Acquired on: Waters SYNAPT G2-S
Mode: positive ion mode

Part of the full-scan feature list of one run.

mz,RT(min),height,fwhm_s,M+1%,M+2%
193.097,9.18,2.5e3,6,-,-
168.076,9.18,2.4e3,6,-,-
131.079,9.18,2.3e3,6,-,-
470.297,9.18,1.9e3,6,-,-
76.032,9.18,1.9e3,6,-,-
173.128,9.18,1.9e3,10,-,-
147.111,9.18,1.6e3,10,-,-
119.079,9.18,1.6e3,13,-,-
215.140,9.18,1.5e3,6,-,-
185.092,9.18,1.5e3,10,-,-
117.063,9.18,1.5e3,10,-,-
133.095,9.18,1.2e3,13,-,-
161.127,9.18,1.2e3,6,-,-
175.107,9.18,9.9e2,15,-,-
485.302,9.22,2.3e4,10,58,-
520.249,9.22,1.2e4,10,31,86
501.230,9.22,8.3e3,10,39,-
253.136,9.22,3.8e3,11,-,-
526.268,9.22,3.6e3,10,32,-
244.130,9.22,3.5e3,11,-,-
268.965,9.22,2.9e3,8,-,-
225.617,9.22,2.5e3,10,38,-
235.124,9.22,2.2e3,10,-,-
270.962,9.22,2.2e3,8,-,-
515.246,9.22,1.2e3,14,-,-
221.129,9.22,9.9e2,13,-,-
511.298,9.25,1.7e3,12,-,-
215.123,9.31,9.6e2,31,-,-
316.250,9.34,9.4e4,6,16,-
338.233,9.34,3.4e3,11,-,-
279.157,9.34,3.0e3,6,-,-
373.224,9.37,1.5e3,8,-,-
213.143,9.41,1.9e4,9,-,-
96.954,9.41,3.3e3,19,-,-
261.109,9.44,1.2e4,14,15,-
465.297,9.50,6.1e5,8,27,4
522.301,9.50,9.1e4,8,29,7
339.272,9.50,3.4e4,8,28,-
321.260,9.50,1.1e4,8,-,-
382.210,9.50,8.7e3,8,20,-
